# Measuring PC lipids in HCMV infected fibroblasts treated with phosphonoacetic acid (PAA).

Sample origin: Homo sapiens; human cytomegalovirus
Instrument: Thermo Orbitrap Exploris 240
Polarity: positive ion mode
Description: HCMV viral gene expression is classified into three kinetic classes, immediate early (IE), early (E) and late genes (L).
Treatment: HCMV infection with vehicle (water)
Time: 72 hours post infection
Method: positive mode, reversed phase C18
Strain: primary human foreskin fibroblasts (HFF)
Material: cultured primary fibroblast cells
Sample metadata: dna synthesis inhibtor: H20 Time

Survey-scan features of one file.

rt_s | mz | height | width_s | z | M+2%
744 | 968.864 | 5.5e5 | 10 | 1 | -
744 | 786.712 | 5.5e5 | 6 | 1 | -
744 | 996.894 | 5.0e5 | 12 | 1 | -
744 | 828.759 | 4.2e5 | 6 | 1 | -
744 | 800.728 | 3.5e5 | 5 | 1 | -
744 | 749.621 | 3.4e5 | 5 | 1 | -
744 | 923.746 | 3.4e5 | 7 | - | -
744 | 814.744 | 2.9e5 | 5 | - | -
744 | 661.589 | 1.8e5 | 9 | - | -
744 | 760.696 | 1.8e5 | 5 | - | -
745 | 591.436 | 8.9e4 | 11 | - | -
745 | 206.190 | 8.8e4 | 26 | - | -
745 | 339.288 | 7.1e4 | 7 | - | -
746 | 952.832 | 7.0e5 | 11 | 1 | -
746 | 715.579 | 4.0e5 | 6 | 1 | -
746 | 721.660 | 3.4e5 | 6 | - | -
746 | 907.852 | 2.7e5 | 7 | - | -
746 | 1372.269 | 2.4e5 | 5 | - | -
746 | 994.879 | 2.2e5 | 11 | 1 | -
746 | 1089.882 | 2.2e5 | 6 | 1 | -
746 | 226.217 | 1.8e5 | 27 | - | -
746 | 1022.910 | 1.8e5 | 8 | 1 | -
746 | 869.757 | 1.6e5 | 4 | - | -
746 | 1008.894 | 1.4e5 | 11 | 1 | -
746 | 515.891 | 1.1e5 | 13 | - | -
746 | 221.117 | 8.4e4 | 7 | - | -
747 | 1036.926 | 2.6e5 | 13 | - | -
747 | 230.212 | 1.3e5 | 8 | - | -
747 | 444.405 | 1.1e5 | 27 | - | -
747 | 624.236 | 1.1e5 | 17 | - | -
747 | 258.180 | 1.1e5 | 19 | - | -
747 | 312.326 | 1.1e5 | 9 | - | -
747 | 520.436 | 1.0e5 | 13 | - | -
747 | 685.436 | 8.9e4 | 8 | - | -
748 | 940.833 | 1.8e5 | 8 | 1 | -
748 | 546.451 | 1.6e5 | 17 | - | -
748 | 882.791 | 1.4e5 | 5 | 1 | -
749 | 277.180 | 1.1e5 | 6 | - | -
749 | 467.494 | 8.6e4 | 7 | - | -
749 | 596.609 | 7.5e4 | 7 | - | -
749 | 893.833 | 7.1e4 | 7 | - | -
750 | 1795.486 | 2.1e5 | 4 | 1 | -
750 | 978.848 | 1.7e5 | 18 | - | -
750 | 895.773 | 1.6e5 | 5 | - | -
750 | 1824.496 | 9.6e4 | 4 | - | -
750 | 379.916 | 7.9e4 | 6 | - | -
750 | 547.418 | 6.6e4 | 12 | - | -
751 | 975.913 | 3.4e5 | 7 | 1 | -
751 | 812.728 | 3.1e5 | 6 | 1 | -
751 | 520.400 | 1.1e5 | 19 | - | -
751 | 834.791 | 1.1e5 | 5 | - | -
751 | 712.696 | 8.7e4 | 5 | - | -
751 | 371.367 | 8.2e4 | 7 | - | -
752 | 725.700 | 2.9e5 | 9 | - | -
752 | 826.744 | 2.0e5 | 4 | - | -
752 | 854.775 | 1.9e5 | 6 | 1 | -
752 | 840.759 | 1.3e5 | 4 | - | -
752 | 907.261 | 1.1e5 | 13 | - | -
752 | 740.723 | 8.9e4 | 5 | - | -
752 | 558.451 | 7.0e4 | 20 | - | -
752 | 468.389 | 6.1e4 | 13 | - | -
753 | 908.864 | 8.4e5 | 5 | 1 | 27
753 | 682.649 | 6.5e5 | 6 | 1 | -
753 | 687.605 | 4.3e5 | 6 | 1 | -
753 | 971.883 | 3.5e5 | 16 | - | -
753 | 766.741 | 3.4e5 | 10 | 1 | -
753 | 857.757 | 3.4e5 | 6 | 1 | -
753 | 838.837 | 9.6e4 | 11 | - | -
753 | 556.442 | 7.4e4 | 10 | - | -
754 | 998.910 | 3.9e5 | 17 | 1 | -
754 | 819.517 | 2.7e5 | 32 | - | -
754 | 873.731 | 1.7e5 | 5 | - | -
754 | 871.648 | 1.3e5 | 15 | - | -
754 | 610.624 | 9.8e4 | 10 | - | -
754 | 699.255 | 7.2e4 | 12 | - | -
754 | 533.439 | 6.9e4 | 12 | - | -
754 | 949.762 | 6.8e4 | 13 | - | -
755 | 916.832 | 3.2e5 | 9 | 1 | -
755 | 933.788 | 1.9e5 | 16 | 1 | -
755 | 748.679 | 1.1e5 | 4 | - | -
755 | 425.446 | 9.9e4 | 13 | - | -
756 | 776.727 | 7.9e5 | 6 | 1 | -
756 | 790.743 | 6.5e5 | 6 | 1 | 21
756 | 725.620 | 6.5e5 | 6 | 1 | 16
756 | 1012.926 | 4.7e5 | 17 | 1 | -
756 | 741.594 | 1.5e5 | 6 | - | -
756 | 1115.897 | 1.4e5 | 4 | - | -
756 | 324.247 | 1.1e5 | 17 | - | -
756 | 695.721 | 7.1e4 | 7 | - | -
757 | 593.598 | 1.1e5 | 35 | - | -
757 | 1004.863 | 7.2e4 | 8 | - | -
758 | 899.746 | 3.7e5 | 7 | 1 | -
758 | 496.419 | 8.4e4 | 16 | - | -
758 | 612.182 | 8.0e4 | 15 | - | -
759 | 216.196 | 1.5e5 | 37 | - | -
759 | 1274.051 | 1.5e5 | 4 | 1 | -
759 | 240.232 | 1.1e5 | 8 | - | -
759 | 592.457 | 1.0e5 | 32 | - | -
759 | 226.200 | 9.2e4 | 14 | - | -
759 | 685.435 | 7.5e4 | 23 | - | -
760 | 996.894 | 2.2e5 | 11 | - | -
760 | 708.665 | 1.6e5 | 7 | 1 | -
761 | 997.899 | 2.4e5 | 11 | - | -
762 | 954.848 | 8.1e5 | 11 | 1 | -
762 | 1039.946 | 3.0e5 | 9 | - | -
762 | 802.743 | 2.9e5 | 6 | 1 | -
762 | 830.775 | 2.9e5 | 8 | - | -
762 | 1038.942 | 2.6e5 | 13 | - | -
762 | 831.778 | 2.5e5 | 6 | - | -
762 | 1010.911 | 2.3e5 | 10 | - | -
762 | 1024.926 | 2.1e5 | 11 | 1 | -
762 | 550.410 | 9.9e4 | 21 | - | -
762 | 221.117 | 7.5e4 | 37 | - | -
762 | 788.728 | 5.5e5 | 6 | 1 | -
762 | 925.762 | 3.0e5 | 7 | - | -
762 | 926.766 | 2.9e5 | 6 | 1 | -
762 | 959.804 | 1.7e5 | 8 | 1 | -
762 | 816.757 | 1.6e5 | 12 | 1 | -
762 | 1870.503 | 1.5e5 | 5 | 1 | -
762 | 906.259 | 1.0e5 | 71 | - | -
763 | 726.712 | 8.2e5 | 5 | 1 | -
763 | 1328.221 | 8.1e5 | 5 | 1 | 57
763 | 1306.239 | 4.1e5 | 4 | 1 | -
763 | 691.579 | 3.5e5 | 5 | - | -
763 | 741.730 | 3.1e5 | 7 | - | -
763 | 751.637 | 2.6e5 | 7 | 1 | -
763 | 1065.883 | 2.3e5 | 5 | 1 | -
763 | 590.478 | 1.4e5 | 18 | - | -
763 | 283.263 | 1.3e5 | 33 | - | -
763 | 467.494 | 9.2e4 | 17 | - | -
763 | 1345.197 | 8.0e4 | 4 | - | -
764 | 436.325 | 2.7e5 | 14 | - | -
764 | 933.858 | 1.2e5 | 13 | - | -
764 | 562.446 | 1.0e5 | 22 | - | -
764 | 668.694 | 9.5e4 | 13 | - | -
764 | 695.721 | 7.9e4 | 13 | - | -
764 | 790.559 | 7.2e4 | 19 | - | -
765 | 1349.281 | 5.9e5 | 4 | 1 | 60
765 | 1354.235 | 3.7e5 | 4 | 1 | 44
765 | 866.817 | 2.3e5 | 10 | 1 | -
765 | 810.791 | 1.5e5 | 4 | - | -
765 | 624.847 | 9.3e4 | 31 | - | -
765 | 894.883 | 8.7e4 | 7 | - | -
765 | 574.446 | 7.8e4 | 22 | - | -
766 | 710.680 | 1.3e5 | 8 | - | -
766 | 1027.946 | 1.1e5 | 18 | - | -
766 | 707.491 | 8.5e4 | 15 | - | -
766 | 306.290 | 7.1e4 | 26 | - | -
767 | 1014.942 | 7.1e5 | 10 | 1 | 20
767 | 972.895 | 6.5e5 | 9 | 1 | -
767 | 717.594 | 5.3e5 | 6 | 1 | -
767 | 1000.926 | 4.3e5 | 12 | 1 | -
767 | 1380.251 | 3.9e5 | 4 | 1 | 57
767 | 1091.898 | 3.4e5 | 5 | 1 | -
767 | 942.848 | 3.3e5 | 7 | 1 | -
767 | 935.803 | 2.4e5 | 8 | 1 | -
767 | 980.863 | 2.0e5 | 14 | 1 | 31
767 | 694.718 | 1.6e5 | 19 | - | -
767 | 724.679 | 1.5e5 | 5 | - | -
767 | 488.872 | 1.0e5 | 79 | - | -
767 | 818.774 | 9.1e4 | 10 | - | -
768 | 836.807 | 4.2e5 | 6 | 1 | -
768 | 987.914 | 3.3e5 | 10 | - | -
768 | 920.901 | 3.1e5 | 7 | 1 | -
768 | 734.681 | 2.6e5 | 6 | 1 | -
768 | 878.854 | 2.3e5 | 3 | - | -
768 | 566.888 | 2.2e5 | 47 | - | -
768 | 906.884 | 2.0e5 | 4 | 1 | -
768 | 841.762 | 1.3e5 | 5 | - | -
768 | 892.868 | 1.3e5 | 6 | - | -
768 | 1064.956 | 1.0e5 | 6 | 1 | -
768 | 556.255 | 8.1e4 | 14 | - | -
768 | 318.245 | 7.3e4 | 8 | - | -
769 | 828.759 | 3.2e5 | 6 | 1 | -
770 | 814.743 | 5.7e5 | 6 | 1 | -
770 | 856.790 | 4.6e5 | 5 | 1 | -
770 | 892.833 | 3.8e5 | 8 | 1 | -
770 | 842.774 | 2.1e5 | 5 | - | -
770 | 777.652 | 2.0e5 | 5 | - | -
770 | 977.926 | 1.6e5 | 12 | - | -
770 | 687.201 | 7.6e4 | 9 | - | -
770 | 625.237 | 7.2e4 | 6 | - | -
771 | 799.707 | 1.6e5 | 5 | - | -
771 | 724.534 | 9.5e4 | 40 | - | -
771 | 295.190 | 6.3e4 | 7 | - | -
772 | 904.869 | 1.3e5 | 6 | 1 | -
772 | 932.899 | 1.0e5 | 5 | - | -
772 | 453.478 | 8.9e4 | 53 | - | -
772 | 1022.911 | 8.9e4 | 7 | - | -
773 | 778.743 | 3.5e5 | 6 | 1 | -
773 | 862.822 | 3.3e5 | 7 | 1 | -
773 | 946.916 | 1.8e5 | 6 | 1 | -
773 | 1002.938 | 1.5e5 | 13 | - | -
773 | 1945.522 | 1.4e5 | 4 | 1 | -
773 | 743.610 | 9.8e4 | 5 | - | -
773 | 230.211 | 7.5e4 | 39 | - | -
773 | 512.415 | 7.0e4 | 5 | - | -
773 | 835.239 | 6.2e4 | 9 | - | -
774 | 764.728 | 6.9e5 | 6 | 1 | -
774 | 806.775 | 5.3e5 | 6 | 1 | 20
